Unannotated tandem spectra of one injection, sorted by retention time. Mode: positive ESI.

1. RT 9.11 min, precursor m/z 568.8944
333.1972 87
568.8923 999

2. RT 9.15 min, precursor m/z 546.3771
333.1938 87
377.2069 49
419.2268 40
546.3785 999

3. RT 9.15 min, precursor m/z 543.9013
184.8870 573
289.1635 999
333.1917 687
334.1957 522
377.2197 942
419.2314 579
477.2703 566

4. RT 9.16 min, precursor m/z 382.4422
382.4426 999

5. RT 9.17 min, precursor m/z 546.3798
117.0925 50
331.2198 59
333.1881 53
377.2168 58
546.3770 999

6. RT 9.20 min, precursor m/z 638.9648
89.0608 663
177.1103 609
257.2507 656
289.1595 999
333.1945 960
636.1589 937

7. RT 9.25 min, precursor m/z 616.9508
289.1658 321
331.9628 181
333.1870 296
377.2118 227
393.9750 212
455.9885 246
475.9926 214
477.9934 560
540.0081 999
558.0226 254

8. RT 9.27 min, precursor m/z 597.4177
89.0600 29
133.0856 36
333.1869 86
375.2061 24
377.2163 41
521.2970 29
597.4130 999

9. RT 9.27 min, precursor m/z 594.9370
89.0592 483
289.1640 419
290.1736 493
310.3145 396
333.1913 842
377.2191 999

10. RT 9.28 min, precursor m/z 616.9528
351.9521 161
393.9674 215
475.9990 284
477.9949 502
540.0113 999
558.0139 262

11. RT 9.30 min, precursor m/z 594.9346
117.0910 357
133.0837 440
169.1970 547
177.1131 767
310.3093 929
333.1883 999
377.2130 883
385.2579 315
399.2757 464
421.2480 390

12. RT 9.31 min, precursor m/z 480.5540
480.3367 141
480.4647 46
480.5531 999

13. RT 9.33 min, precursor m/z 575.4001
80.9482 24
117.0908 32
133.0868 25
289.1635 50
333.1896 57
377.2245 37
378.2206 31
419.2203 25
447.2951 36
575.3989 999

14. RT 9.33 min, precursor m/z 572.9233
80.9472 281
97.1030 270
289.1692 565
333.1909 999
377.2174 687

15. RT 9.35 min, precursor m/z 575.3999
133.0872 23
184.8903 21
257.2506 32
289.1656 27
333.1932 25
389.2575 28
477.2711 19
505.3391 30
575.4002 999

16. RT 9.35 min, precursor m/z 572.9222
89.0596 379
111.1174 350
117.0917 519
133.0824 430
289.1659 662
313.2019 371
333.1859 999
375.1998 409
377.2238 856
421.2484 341

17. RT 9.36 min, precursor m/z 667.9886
117.0921 443
177.1090 566
257.2457 460
289.1633 753
333.1966 999
377.2220 796
447.2959 662

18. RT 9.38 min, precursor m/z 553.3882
289.1608 34
333.1905 69
375.2023 33
377.2150 63
433.2418 30
434.2356 26
505.3376 29
550.6285 116
551.6359 68
553.3879 999

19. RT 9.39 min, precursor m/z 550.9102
80.9500 327
89.0602 277
257.2491 300
289.1667 264
333.1819 564
375.1980 280
376.2032 274
377.2147 999
389.2538 323
505.3403 280

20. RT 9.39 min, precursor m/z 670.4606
272.1953 40
289.1609 36
333.1889 67
377.2142 76
670.4612 999

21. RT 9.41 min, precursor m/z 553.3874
177.1147 30
184.8884 43
289.1646 55
334.1993 39
377.2161 89
550.6331 114
551.6357 74
553.3864 999

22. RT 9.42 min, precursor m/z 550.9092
135.0031 790
184.8885 515
333.1918 999
377.2168 932
389.2594 428

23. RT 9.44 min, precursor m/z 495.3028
184.0749 16
184.8944 14
492.5425 14
495.3025 999

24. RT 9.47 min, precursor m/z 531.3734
184.8894 40
289.1604 42
333.1916 60
389.2202 40
531.3721 999

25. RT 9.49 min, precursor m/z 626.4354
117.0904 27
333.1900 56
377.2193 42
413.9840 30
541.0066 47
559.0305 32
563.3799 32
623.0361 453
624.0392 133
626.4336 999

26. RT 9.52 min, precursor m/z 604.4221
289.1625 28
294.2145 15
333.1911 54
334.1967 17
377.2135 45
443.2951 14
477.2614 20
505.3386 30
563.3763 26
604.4208 999

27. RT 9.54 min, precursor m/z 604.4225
177.1125 24
289.1625 42
294.7100 20
333.1886 53
377.2210 47
421.2537 24
477.2711 19
505.3314 22
601.4619 22
604.4209 999

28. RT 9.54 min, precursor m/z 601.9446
89.0628 518
272.1991 357
289.1629 725
333.1911 999
377.2155 547
415.2647 288
419.2300 463
421.2380 390
505.3324 357
563.3817 321

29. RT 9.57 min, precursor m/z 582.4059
97.1014 15
117.0914 18
289.1618 19
333.1875 47
375.1969 23
377.2156 50
385.2551 18
433.2477 25
563.3807 16
582.4086 999

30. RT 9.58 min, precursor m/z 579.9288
117.0888 204
133.0873 192
144.0781 225
177.1137 232
289.1668 396
333.1906 999
375.2054 274
377.2177 887
433.2416 567
563.3763 215

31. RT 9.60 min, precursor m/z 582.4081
85.1017 27
117.0910 33
289.1628 23
331.1759 24
333.1930 66
375.2041 25
377.2146 100
389.2618 29
505.3401 26
582.4077 999

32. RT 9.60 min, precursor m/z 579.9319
97.1037 364
133.0874 291
289.1646 475
333.1913 999
375.1994 329
377.2142 930
563.3765 402

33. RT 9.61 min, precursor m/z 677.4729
117.0931 28
184.0717 103
289.1673 50
294.2161 35
333.1895 117
375.1938 28
377.2175 71
447.2950 32
563.3785 34
677.4695 999

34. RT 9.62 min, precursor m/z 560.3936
89.0596 36
117.0934 22
184.8874 23
289.1615 23
333.1876 27
334.1967 24
389.2127 33
505.3457 34
558.4529 21
560.3950 999

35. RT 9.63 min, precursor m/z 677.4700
80.9516 33
184.0715 70
272.2014 55
289.1650 72
333.1902 80
375.2073 43
377.2167 77
399.2714 30
419.2262 33
677.4704 999

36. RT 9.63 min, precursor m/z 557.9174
89.0624 260
117.0905 380
133.0851 268
289.1601 248
301.2700 240
333.1885 999
399.2746 220
447.2994 327

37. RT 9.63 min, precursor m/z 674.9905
177.1171 237
184.0759 999
289.1667 225
333.1960 470
621.4215 219

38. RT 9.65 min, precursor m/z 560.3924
289.1651 66
333.1915 132
346.7880 23
371.2389 25
389.2140 44
560.3937 999

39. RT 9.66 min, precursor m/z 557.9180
80.9496 649
279.2040 519
284.8192 469
289.1647 525
333.1884 999
334.2026 446
389.2156 587
505.3350 689

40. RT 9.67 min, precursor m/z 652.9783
117.0913 361
221.1396 342
289.1609 460
294.2068 353
333.1889 961
377.2149 999
421.2473 384
621.4191 422

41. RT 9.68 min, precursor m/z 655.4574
117.0926 27
133.0864 32
169.1948 35
289.1663 53
316.2293 32
333.1911 55
377.2157 40
421.2394 25
621.4173 25
655.4561 999

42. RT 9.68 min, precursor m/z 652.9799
289.1657 408
301.2705 247
333.1899 999
334.1985 272
377.2208 572
621.4327 269

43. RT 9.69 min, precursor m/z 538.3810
89.0589 27
184.8906 34
282.2796 39
289.1634 39
336.8031 39
345.1921 45
538.3814 999

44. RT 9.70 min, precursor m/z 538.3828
80.9485 31
184.8904 43
282.2827 60
289.1649 79
505.3362 43
538.3808 999

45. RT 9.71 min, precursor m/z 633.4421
289.1616 36
333.1895 41
377.2169 70
399.2780 19
419.2322 21
421.2428 20
563.3790 21
575.3433 20
621.4194 26
633.4435 999

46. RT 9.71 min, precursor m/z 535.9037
89.0605 403
282.2817 508
289.1647 999
290.1658 333
345.1878 565

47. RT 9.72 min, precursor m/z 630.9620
133.0850 228
213.2210 246
289.1605 274
294.2130 412
333.1874 768
375.2033 323
377.2165 999
421.2406 297
477.2710 374
563.3788 359

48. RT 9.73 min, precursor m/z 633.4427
89.0581 29
257.2514 24
289.1616 32
333.1880 56
334.1874 27
377.2155 46
505.3327 27
563.3721 23
621.4226 28
633.4431 999

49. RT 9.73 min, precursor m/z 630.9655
97.1030 247
133.0866 258
188.1035 239
289.1630 360
294.2128 519
333.1900 999
377.2186 417
563.3803 392
575.3354 401
621.4261 294

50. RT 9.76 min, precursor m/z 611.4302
80.9486 23
184.8876 24
272.1939 22
289.1613 30
333.1892 53
377.2188 80
433.2461 22
505.3426 33
563.3785 33
611.4294 999

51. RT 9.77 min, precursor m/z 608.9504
89.0605 558
184.8907 361
289.1653 315
331.2101 326
333.1886 834
375.2038 371
377.2137 999
433.2475 480
505.3327 410
563.3767 473

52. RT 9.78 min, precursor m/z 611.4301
89.0601 29
289.1623 60
333.1913 99
375.1980 24
377.2156 82
433.2500 35
447.2935 23
505.3354 26
563.3796 35
611.4293 999

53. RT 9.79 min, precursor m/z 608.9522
80.9478 282
169.1946 299
289.1693 296
333.1900 412
377.2154 999
433.2382 282
563.3794 273

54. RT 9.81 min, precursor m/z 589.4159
140.9066 22
289.1621 44
333.1897 135
563.3753 46
587.5501 32
589.4167 999

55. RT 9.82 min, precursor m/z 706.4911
184.0717 73
272.1967 65
289.1636 56
333.1895 104
377.2104 52
706.4902 999

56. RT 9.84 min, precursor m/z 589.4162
89.0600 29
257.2498 20
289.1640 37
333.1902 102
334.1895 23
389.2167 25
505.3410 30
563.3746 33
564.3882 19
589.4147 999

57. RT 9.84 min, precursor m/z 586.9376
85.1040 169
89.0613 213
289.1616 339
333.1886 999
389.2189 300
389.2568 189
505.3431 243
563.3788 302

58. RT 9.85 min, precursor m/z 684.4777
89.0502 27
133.0867 32
144.0763 28
289.1649 42
294.2107 46
333.1934 57
377.2148 101
419.2332 34
679.4837 33
684.4778 999

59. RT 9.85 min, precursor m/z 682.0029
117.0911 278
133.0869 430
272.1993 307
289.1636 323
301.2833 246
333.1880 866
334.1883 259
377.2135 999
679.4767 585

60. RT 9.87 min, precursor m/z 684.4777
272.7014 34
289.1659 33
333.1891 74
334.1940 44
342.7794 37
377.2122 82
421.2346 40
684.4772 999

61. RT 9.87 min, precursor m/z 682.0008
316.2239 531
333.1912 999
377.2136 744
621.4285 448
679.4700 702
680.4643 557

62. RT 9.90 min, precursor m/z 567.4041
117.0884 31
135.0046 23
257.2502 21
289.1633 75
385.2539 30
447.3000 22
563.3816 67
564.3943 28
567.4028 999

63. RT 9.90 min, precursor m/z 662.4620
257.2529 27
289.1682 40
294.2137 38
333.1910 111
375.2054 31
377.2133 49
419.2276 26
563.3809 25
621.4139 29
662.4646 999

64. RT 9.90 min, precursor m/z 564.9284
169.1939 360
289.1651 736
290.1647 344
301.2749 461
313.2023 324
505.3346 396
563.3491 510
563.3849 999

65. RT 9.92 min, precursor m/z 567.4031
89.0599 42
289.1640 55
345.1843 33
563.3768 60
567.4019 999

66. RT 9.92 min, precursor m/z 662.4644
289.1650 32
333.1894 48
375.1965 36
377.2189 63
378.2239 33
421.2422 64
505.3376 42
621.4244 46
662.4634 999

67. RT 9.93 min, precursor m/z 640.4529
213.2224 32
257.2534 33
272.1962 35
289.1671 45
333.1881 77
377.2184 99
621.4150 45
640.4515 999

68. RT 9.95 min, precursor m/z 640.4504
89.0606 34
272.1974 40
289.1612 33
333.1909 77
375.2021 26
377.2161 97
433.2500 35
443.2992 24
621.4253 23
640.4510 999

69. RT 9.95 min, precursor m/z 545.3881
82.9466 43
545.3896 999

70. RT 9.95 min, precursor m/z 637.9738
257.2452 381
272.2006 577
289.1631 544
333.1900 999
375.1952 381
377.2152 925
563.3769 289
621.4299 285

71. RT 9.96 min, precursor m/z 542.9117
80.9485 999
213.2259 730

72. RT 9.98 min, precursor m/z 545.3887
80.9481 42
545.3897 999

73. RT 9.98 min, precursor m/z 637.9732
272.1961 460
272.7024 354
284.8145 378
289.1671 567
333.1900 999
375.2048 514
377.2147 876
433.2438 629
563.3836 341
621.4225 588

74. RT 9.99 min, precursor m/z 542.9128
80.9476 999
138.9062 544
301.2717 537

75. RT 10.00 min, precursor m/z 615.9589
250.1882 388
289.1658 544
333.1885 999
334.1872 336

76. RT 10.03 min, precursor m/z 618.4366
331.9517 57
333.1900 77
393.9719 76
413.9798 48
455.9857 81
475.9986 70
477.9939 113
540.0096 370
558.0204 183
618.4380 999

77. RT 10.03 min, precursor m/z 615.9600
80.9495 263
89.0622 233
184.8902 281
250.1904 317
289.1704 242
333.1871 999
389.2154 302
563.3824 362

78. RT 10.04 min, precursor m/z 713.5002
289.1664 65
377.2227 71
421.2467 49
713.4993 999

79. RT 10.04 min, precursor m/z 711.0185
144.0815 636
198.8619 636
289.1642 628
316.2251 999
333.1935 666
377.2171 825
679.4701 726

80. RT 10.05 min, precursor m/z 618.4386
333.1887 125
393.9737 118
413.9788 184
415.9718 112
455.9886 164
475.9934 154
477.9906 339
540.0074 756
558.0236 273
618.4370 999

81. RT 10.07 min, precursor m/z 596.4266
89.0608 28
289.1620 83
563.3723 45
596.4227 999

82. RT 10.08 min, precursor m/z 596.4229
289.1647 36
399.2754 33
563.3788 24
596.4240 999

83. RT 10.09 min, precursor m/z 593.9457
177.1157 477
289.1662 999
563.3840 641

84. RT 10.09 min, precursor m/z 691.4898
190.8990 45
289.1620 62
294.2094 40
333.1886 52
377.2137 49
385.2564 33
679.4530 45
691.4854 999

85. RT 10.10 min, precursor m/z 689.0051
289.1654 726
294.2133 697
333.1888 999
377.2172 517
686.4443 470

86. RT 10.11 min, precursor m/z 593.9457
257.1875 420
289.1635 999
563.3798 584

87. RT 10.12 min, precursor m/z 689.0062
117.0889 468
133.0871 445
333.1918 999
477.2666 537

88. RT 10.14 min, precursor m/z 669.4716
333.1891 92
377.1842 37
377.2155 86
669.4734 999

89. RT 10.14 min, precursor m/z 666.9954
333.1918 817
377.2170 999
378.2255 415
433.2483 379

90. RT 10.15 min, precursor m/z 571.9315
89.0618 999

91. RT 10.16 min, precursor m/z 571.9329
85.1011 999

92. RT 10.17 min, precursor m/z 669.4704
80.9498 27
272.7043 30
289.1662 37
333.1866 56
377.2101 29
505.3456 24
621.4321 33
669.4735 999

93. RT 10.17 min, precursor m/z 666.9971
133.0844 461
333.1925 999
377.2171 977
433.2376 675
621.4200 417

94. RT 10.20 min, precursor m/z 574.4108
221.1389 53
333.1886 104
563.3754 50
574.4101 999

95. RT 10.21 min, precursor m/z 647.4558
289.1611 40
333.1909 118
389.2168 34
587.5607 32
647.4570 999

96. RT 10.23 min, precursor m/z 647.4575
111.1119 31
289.1632 59
333.1898 84
389.2027 39
587.5630 26
647.4565 999

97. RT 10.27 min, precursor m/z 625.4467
393.9734 28
413.9754 20
455.9848 30
475.9945 26
477.9889 47
540.0114 136
558.0167 49
622.0331 999
623.0358 255
625.4476 160

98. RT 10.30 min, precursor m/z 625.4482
393.9714 29
455.9902 23
475.9978 26
477.9911 52
540.0099 124
541.0163 23
558.0160 28
622.0328 999
623.0374 248
625.4457 194

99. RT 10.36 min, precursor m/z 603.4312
601.5325 121
603.4310 999

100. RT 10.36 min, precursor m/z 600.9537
89.0617 999
563.3774 784

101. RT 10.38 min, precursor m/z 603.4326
601.4799 52
601.5261 60
603.4343 999

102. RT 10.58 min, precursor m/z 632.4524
235.1775 53
632.4543 999

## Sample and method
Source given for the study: food metagenome
Mass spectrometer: maXis
Preparation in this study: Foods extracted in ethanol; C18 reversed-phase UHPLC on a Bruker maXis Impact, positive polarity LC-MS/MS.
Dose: 10x dilution
Material: food
Extract: ethanol
Method: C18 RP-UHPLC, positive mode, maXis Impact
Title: FOOD Project - Plate 1
